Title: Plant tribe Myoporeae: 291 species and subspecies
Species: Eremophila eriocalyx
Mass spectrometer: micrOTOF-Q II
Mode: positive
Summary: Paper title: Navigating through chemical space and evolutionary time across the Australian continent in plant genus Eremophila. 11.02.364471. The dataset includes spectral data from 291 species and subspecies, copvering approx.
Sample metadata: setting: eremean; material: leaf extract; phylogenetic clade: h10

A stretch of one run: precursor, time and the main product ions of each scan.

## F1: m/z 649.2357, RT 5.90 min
STRONG (> 25 %):
205.0860; 223.0977; 265.1080; 325.1273
WEAK (≤ 25 %):
131.0859; 159.0797; 161.0603; 175.0743; 177.0923; 187.0752; 206.0876; 266.1105; 283.1187; 326.1303

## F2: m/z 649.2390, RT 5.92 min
STRONG (> 25 %):
205.0860; 223.0965; 265.1074
WEAK (≤ 25 %):
113.0220; 131.0857; 159.0812; 161.0927; 177.0891; 187.0771; 206.0889; 224.1069; 266.1109; 283.1210; 325.1282

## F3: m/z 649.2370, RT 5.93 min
STRONG (> 25 %):
187.0739; 205.0863; 223.0997; 265.1062
WEAK (≤ 25 %):
131.0889; 143.0864; 159.0788; 161.0598; 177.0916; 206.0887; 224.0947; 266.1114; 283.1149; 325.1284

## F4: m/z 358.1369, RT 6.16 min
STRONG (> 25 %):
95.0488; 111.0085; 131.0861; 147.0797; 157.0630; 159.0788; 175.0758; 177.0544; 203.0709; 221.0812
WEAK (≤ 25 %):
83.0492; 119.0851; 139.0400; 151.0378

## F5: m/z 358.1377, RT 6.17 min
STRONG (> 25 %):
95.0497; 111.0062; 131.0858; 147.0804; 157.0618; 159.0802; 175.0756; 177.0547; 203.0689; 221.0813
WEAK (≤ 25 %):
83.0482; 119.0844; 129.0711; 151.0393

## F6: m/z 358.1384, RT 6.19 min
STRONG (> 25 %):
83.0486; 91.0547; 95.0491; 111.0076; 131.0851; 147.0814; 157.0654; 159.0804; 175.0763; 177.0556; 203.0705; 221.0826
WEAK (≤ 25 %):
119.0916; 222.0826

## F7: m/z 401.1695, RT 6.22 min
STRONG (> 25 %):
167.0322; 203.1075; 245.1154
WEAK (≤ 25 %):
95.0831; 131.0836; 157.1025; 159.1137; 161.0976; 165.0558; 171.1181; 175.0829; 185.1024; 199.1082; 217.1169

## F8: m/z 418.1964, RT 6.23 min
STRONG (> 25 %):
203.1070
WEAK (≤ 25 %):
157.1022; 159.1207; 161.0961; 165.0534; 167.0341; 175.0737; 175.1077; 204.1134; 217.1248; 221.1149; 227.0567; 245.1143; 263.1278

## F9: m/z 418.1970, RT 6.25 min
STRONG (> 25 %):
203.1069
WEAK (≤ 25 %):
157.1011; 159.1153; 167.0335; 175.0779; 175.1121; 185.0958; 204.1107; 205.0896; 217.1256; 221.1179; 227.0546; 245.1171; 263.1263

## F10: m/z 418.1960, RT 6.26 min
STRONG (> 25 %):
203.1069
WEAK (≤ 25 %):
157.1018; 159.1198; 167.0363; 173.1329; 175.0750; 175.1107; 204.1120; 205.0890; 217.1216; 221.1145; 227.0546; 245.1149; 263.1300

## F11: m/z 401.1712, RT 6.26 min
STRONG (> 25 %):
157.1018; 203.1082
WEAK (≤ 25 %):
95.0842; 131.0848; 159.0802; 159.1190; 167.0357; 175.0733; 175.1149; 185.0951; 204.1089; 217.1214; 245.1189; 263.1292

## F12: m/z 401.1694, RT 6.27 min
STRONG (> 25 %):
157.1001; 203.1067
WEAK (≤ 25 %):
131.0862; 159.1164; 161.0958; 167.0367; 175.0764; 175.1132; 199.1137; 204.1115; 217.1222; 221.1171; 245.1179; 263.1305
